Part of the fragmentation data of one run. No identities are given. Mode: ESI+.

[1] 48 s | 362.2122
OTHER PEAKS (<15%): m/z 142.016, 180.114, 235.992, 239.085, 272.977, 296.996, 316.160, 319.110, 344.157
MAIN PEAKS (>15%): m/z 157.086, 228.121, 229.125

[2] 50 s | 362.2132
OTHER PEAKS (<15%): m/z 134.045, 157.083, 159.081, 173.950, 186.952, 199.065, 213.094, 227.139, 228.085, 229.125, 231.103, 244.929, 319.007, 319.103, 326.161, 362.213
MAIN PEAKS (>15%): m/z 228.120

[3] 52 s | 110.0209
OTHER PEAKS (<15%): m/z 98.626, 99.035, 99.312
MAIN PEAKS (>15%): m/z 78.000, 89.509, 98.515

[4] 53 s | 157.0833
OTHER PEAKS (<15%): m/z 110.070, 111.007, 112.077, 128.107
MAIN PEAKS (>15%): m/z 157.084

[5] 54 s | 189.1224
MAIN PEAKS (>15%): m/z 132.084, 132.101, 139.981, 143.119, 143.997, 172.037, 189.126

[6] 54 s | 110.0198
OTHER PEAKS (<15%): m/z 98.870
MAIN PEAKS (>15%): m/z 83.049, 89.922, 90.007, 90.118, 93.034

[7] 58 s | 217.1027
OTHER PEAKS (<15%): m/z 217.596
MAIN PEAKS (>15%): m/z 217.103

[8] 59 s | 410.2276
OTHER PEAKS (<15%): m/z 76.081, 104.078, 181.076, 188.072, 188.125, 205.058, 206.099, 206.212, 280.058, 284.211, 331.046, 350.258, 366.028
MAIN PEAKS (>15%): m/z 206.141, 207.143

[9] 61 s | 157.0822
OTHER PEAKS (<15%): m/z 121.950, 141.055
MAIN PEAKS (>15%): m/z 157.084

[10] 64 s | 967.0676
OTHER PEAKS (<15%): m/z 205.098, 206.139, 207.144, 227.082, 245.044, 250.913, 265.995, 320.920, 341.945, 411.930, 423.820, 433.469, 439.995, 508.795, 534.140, 548.910, 570.952, 655.027, 677.974, 689.248, 713.210, 790.016, 790.980, 875.150, 923.997, 930.795, 938.127
MAIN PEAKS (>15%): m/z 228.119, 922.008, 923.028

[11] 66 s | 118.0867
OTHER PEAKS (<15%): m/z 118.211
MAIN PEAKS (>15%): m/z 118.086

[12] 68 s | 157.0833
OTHER PEAKS (<15%): m/z 116.973
MAIN PEAKS (>15%): m/z 157.084

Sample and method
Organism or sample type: Homo sapiens
Mass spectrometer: maXis
Preparation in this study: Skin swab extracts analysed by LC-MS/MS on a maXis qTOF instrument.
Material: skin swab extract
Data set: skin swabs
